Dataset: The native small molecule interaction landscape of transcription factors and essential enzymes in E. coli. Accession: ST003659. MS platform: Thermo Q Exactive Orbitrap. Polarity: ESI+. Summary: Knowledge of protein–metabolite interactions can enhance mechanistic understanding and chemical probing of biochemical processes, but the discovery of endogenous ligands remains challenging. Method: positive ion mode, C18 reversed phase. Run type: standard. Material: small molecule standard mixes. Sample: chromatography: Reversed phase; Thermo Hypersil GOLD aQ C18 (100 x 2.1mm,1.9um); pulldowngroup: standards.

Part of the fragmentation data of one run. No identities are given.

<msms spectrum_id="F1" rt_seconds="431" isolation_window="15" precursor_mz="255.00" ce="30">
<mz_array>51.9407 55.0550 57.0706 69.0705 71.0861 81.0703 95.0859 98.9844 109.1013 149.0235 209.1162 218.8687 249.1841 253.0414</mz_array>
<intensity_array>385 361 999 544 392 667 716 411 469 485 357 446 758 422</intensity_array>
</msms>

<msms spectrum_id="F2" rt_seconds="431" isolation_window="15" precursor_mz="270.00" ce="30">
<mz_array>51.9407 55.0550 57.0707 67.0549 69.0705 71.0862 81.0704 83.0860 85.1017 88.0760 95.0859 97.1016 109.1014 218.8681</mz_array>
<intensity_array>365 303 999 312 507 577 607 478 302 301 658 314 502 668</intensity_array>
</msms>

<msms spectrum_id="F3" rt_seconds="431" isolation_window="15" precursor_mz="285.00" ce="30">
<mz_array>57.0707 69.0705 71.0862 81.0704 83.0860 93.0371 95.0859 109.1014 149.0232 218.8681 220.8843 282.2780 283.2589 284.2943</mz_array>
<intensity_array>545 484 276 401 365 254 477 295 573 517 287 544 305 999</intensity_array>
</msms>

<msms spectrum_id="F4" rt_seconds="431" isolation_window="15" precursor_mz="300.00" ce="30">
<mz_array>51.9408 55.0550 57.0706 69.0706 71.0863 81.0702 83.0860 93.0370 95.0858 109.1014 218.8681 282.2787 299.0615 299.2961</mz_array>
<intensity_array>327 440 872 504 432 527 460 336 734 582 999 799 838 332</intensity_array>
</msms>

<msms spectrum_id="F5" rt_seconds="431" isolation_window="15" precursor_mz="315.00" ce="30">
<mz_array>57.0706 59.0319 61.0111 71.0862 73.0474 75.0266 77.0423 79.0215 83.0860 91.0578 93.0370 97.1015 105.0733 313.2731</mz_array>
<intensity_array>180 171 185 127 157 277 736 266 106 787 999 114 263 164</intensity_array>
</msms>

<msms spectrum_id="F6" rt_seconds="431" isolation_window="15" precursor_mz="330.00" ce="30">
<mz_array>57.0706 61.0110 71.0862 75.0267 77.0423 81.0702 83.0861 93.0370 95.0607 95.0859 121.0397 164.0820 325.2919 326.2952</mz_array>
<intensity_array>97 83 77 403 76 77 75 999 590 103 402 150 402 137</intensity_array>
</msms>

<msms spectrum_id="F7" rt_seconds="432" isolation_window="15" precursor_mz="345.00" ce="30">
<mz_array>59.0319 61.0111 73.0474 75.0266 77.0423 79.0215 91.0578 93.0370 97.1014 105.0732 119.0888 329.3228 330.3259 343.3389</mz_array>
<intensity_array>349 328 284 523 672 148 700 729 106 268 102 999 264 110</intensity_array>
</msms>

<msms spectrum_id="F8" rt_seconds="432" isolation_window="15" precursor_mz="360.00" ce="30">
<mz_array>57.0707 69.0705 71.0862 75.0267 81.0704 93.0370 95.0859 109.0315 267.2687 341.3046 345.3177 353.2663 354.2694 358.3677</mz_array>
<intensity_array>262 99 161 121 150 999 142 103 98 179 246 376 110 264</intensity_array>
</msms>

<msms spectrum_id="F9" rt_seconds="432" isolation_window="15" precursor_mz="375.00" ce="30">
<mz_array>57.0707 71.0861 73.0475 75.0267 77.0423 91.0579 93.0370 95.0860 105.0736 329.3233 343.3392 344.3421 357.3546 369.3174</mz_array>
<intensity_array>237 178 165 367 441 633 999 167 199 518 548 167 301 201</intensity_array>
</msms>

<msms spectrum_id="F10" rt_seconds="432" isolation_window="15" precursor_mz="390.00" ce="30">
<mz_array>57.0706 69.0705 71.0862 81.0704 93.0370 95.0859 107.0525 109.1014 149.0232 167.0338 167.0552 169.0348 383.3345 385.3331</mz_array>
<intensity_array>195 164 217 144 260 148 355 112 999 158 281 137 190 206</intensity_array>
</msms>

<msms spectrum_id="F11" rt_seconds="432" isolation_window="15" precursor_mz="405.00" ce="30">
<mz_array>57.0707 69.0705 93.0371 95.0859 100.1124 107.0525 143.1176 167.0556 169.0350 171.1491 183.0498 399.3485 400.3497 404.1556</mz_array>
<intensity_array>229 245 583 212 728 930 325 316 268 359 253 999 398 436</intensity_array>
</msms>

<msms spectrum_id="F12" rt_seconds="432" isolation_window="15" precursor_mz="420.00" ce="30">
<mz_array>57.0706 69.0706 71.0862 85.1017 93.0371 107.0526 109.1014 119.0856 149.0232 167.0551 253.0420 309.1048 365.1677 413.2668</mz_array>
<intensity_array>707 219 848 521 442 487 206 715 999 227 499 222 501 317</intensity_array>
</msms>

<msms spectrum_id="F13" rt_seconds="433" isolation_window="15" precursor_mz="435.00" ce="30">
<mz_array>57.0706 69.0705 80.9485 81.0704 83.0859 89.0601 90.9770 93.0371 95.0859 107.0528 226.9512 239.1489 410.3810 419.3376</mz_array>
<intensity_array>546 529 338 327 323 585 810 447 529 473 999 546 544 515</intensity_array>
</msms>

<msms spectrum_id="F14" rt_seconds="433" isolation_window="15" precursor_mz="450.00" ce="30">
<mz_array>57.0706 69.0705 71.0862 80.9484 89.0599 93.0370 95.0859 109.1014 149.0232 198.1852 239.1486 282.2778 428.1347 445.1605</mz_array>
<intensity_array>383 328 263 289 321 345 362 402 350 782 281 653 999 831</intensity_array>
</msms>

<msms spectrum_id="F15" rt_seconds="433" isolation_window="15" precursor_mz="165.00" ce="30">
<mz_array>81.0692 89.0702 90.9469 104.9635 107.0857 109.0650 119.9510 122.9739 123.0805 132.9585 149.0231 158.1537 163.0388 163.1115</mz_array>
<intensity_array>425 481 612 715 468 616 373 712 505 960 396 386 704 999</intensity_array>
</msms>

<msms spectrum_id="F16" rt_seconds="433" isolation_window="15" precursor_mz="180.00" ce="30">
<mz_array>51.9407 95.0858 102.9483 105.0338 116.9663 119.9509 123.0805 130.9817 132.9587 149.0232 150.9510 159.0130 163.9769 177.9561</mz_array>
<intensity_array>385 328 290 260 364 434 373 278 588 382 253 999 446 338</intensity_array>
</msms>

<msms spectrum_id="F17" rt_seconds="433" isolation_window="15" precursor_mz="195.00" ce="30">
<mz_array>57.0707 69.0705 74.0970 81.0704 89.0601 95.0859 107.0857 109.1014 111.1170 121.1011 139.1115 156.9984 187.0084 195.1742</mz_array>
<intensity_array>488 818 999 453 412 450 437 418 355 473 547 392 716 430</intensity_array>
</msms>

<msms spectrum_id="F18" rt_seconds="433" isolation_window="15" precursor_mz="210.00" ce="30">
<mz_array>57.0706 80.9484 81.0704 95.0859 141.0003 149.0232 158.0271 160.9165 171.0136 177.9562 186.9688 201.0244 202.9634 209.1532</mz_array>
<intensity_array>206 182 166 172 272 342 152 285 180 154 334 303 999 202</intensity_array>
</msms>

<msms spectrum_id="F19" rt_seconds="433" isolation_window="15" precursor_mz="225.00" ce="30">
<mz_array>57.0707 69.0705 81.0704 90.9771 93.0703 95.0495 95.0859 121.1012 141.0004 185.0296 215.0397 223.0760 224.1278 225.0425</mz_array>
<intensity_array>337 230 244 999 255 331 283 199 311 254 409 588 294 420</intensity_array>
</msms>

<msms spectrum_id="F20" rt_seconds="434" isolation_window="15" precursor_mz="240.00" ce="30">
<mz_array>57.0706 67.0549 69.0705 81.0704 83.0861 91.0582 95.0859 109.1013 223.0634 226.8931 235.1685 237.0789 237.1469 238.0796</mz_array>
<intensity_array>377 135 165 200 134 181 225 133 270 270 205 999 142 207</intensity_array>
</msms>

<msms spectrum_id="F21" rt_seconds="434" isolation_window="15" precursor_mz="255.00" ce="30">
<mz_array>51.9407 57.0706 69.0705 71.0861 81.0704 83.0861 95.0859 98.9845 109.1013 149.0231 209.1171 218.8682 249.1842 251.1256</mz_array>
<intensity_array>440 999 465 381 559 442 656 447 364 350 373 340 913 360</intensity_array>
</msms>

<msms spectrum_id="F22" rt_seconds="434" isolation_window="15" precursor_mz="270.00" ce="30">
<mz_array>51.9407 57.0706 67.0548 69.0705 71.0862 81.0704 83.0860 85.1016 88.0761 95.0859 97.1015 109.1013 218.8682 220.8849</mz_array>
<intensity_array>407 999 344 575 577 563 485 366 336 862 366 514 880 301</intensity_array>
</msms>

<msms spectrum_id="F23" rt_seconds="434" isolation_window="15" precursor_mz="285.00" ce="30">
<mz_array>57.0706 69.0705 81.0704 83.0861 95.0858 97.1016 109.1013 149.0232 218.8683 220.8840 239.0698 282.2781 283.2594 284.2942</mz_array>
<intensity_array>614 519 478 381 575 278 319 618 628 374 316 623 404 999</intensity_array>
</msms>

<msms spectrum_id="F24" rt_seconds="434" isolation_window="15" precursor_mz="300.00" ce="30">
<mz_array>57.0706 67.0549 69.0705 71.0862 81.0705 90.9771 93.0371 95.0860 97.1016 109.1014 218.8682 282.2788 299.0611 299.2950</mz_array>
<intensity_array>884 326 643 394 506 337 386 622 323 519 999 693 686 343</intensity_array>
</msms>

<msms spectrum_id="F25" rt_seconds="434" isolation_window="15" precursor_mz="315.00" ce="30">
<mz_array>57.0706 59.0319 61.0111 71.0862 73.0474 75.0266 77.0423 79.0215 83.0860 91.0578 93.0370 97.1015 105.0733 313.2733</mz_array>
<intensity_array>167 175 193 111 159 311 804 272 111 840 999 133 283 146</intensity_array>
</msms>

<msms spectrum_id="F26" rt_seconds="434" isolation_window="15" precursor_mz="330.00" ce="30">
<mz_array>57.0706 61.0111 75.0267 77.0422 93.0370 95.0607 109.1015 121.0396 164.0820 325.2919 326.2957 328.3422 329.3186 330.3313</mz_array>
<intensity_array>108 74 353 103 999 593 68 256 86 324 80 112 93 69</intensity_array>
</msms>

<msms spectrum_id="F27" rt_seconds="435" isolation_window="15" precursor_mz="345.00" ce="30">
<mz_array>57.0706 59.0319 61.0111 73.0474 75.0266 77.0423 79.0215 91.0578 93.0370 97.1015 105.0733 329.3228 330.3255 343.3387</mz_array>
<intensity_array>101 284 226 233 488 585 139 617 720 125 242 999 268 167</intensity_array>
</msms>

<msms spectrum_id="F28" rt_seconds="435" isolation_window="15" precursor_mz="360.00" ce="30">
<mz_array>57.0706 69.0706 71.0862 75.0267 81.0704 93.0370 95.0859 109.1013 341.3046 345.3176 346.3222 353.2653 354.2688 358.3673</mz_array>
<intensity_array>291 126 186 129 146 999 177 134 179 376 113 523 146 207</intensity_array>
</msms>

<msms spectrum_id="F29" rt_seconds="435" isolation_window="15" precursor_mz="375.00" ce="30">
<mz_array>57.0706 61.0111 69.0705 71.0861 73.0474 75.0266 77.0423 79.0215 91.0579 93.0370 105.0735 329.3229 343.3383 357.3544</mz_array>
<intensity_array>280 184 186 175 172 385 547 193 666 999 175 406 439 256</intensity_array>
</msms>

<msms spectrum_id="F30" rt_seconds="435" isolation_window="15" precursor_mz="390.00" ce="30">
<mz_array>57.0707 69.0705 71.0862 81.0703 93.0370 95.0858 107.0525 149.0232 167.0341 167.0552 169.0347 197.2010 383.3352 385.3326</mz_array>
<intensity_array>199 163 208 168 262 142 396 999 154 245 121 163 193 174</intensity_array>
</msms>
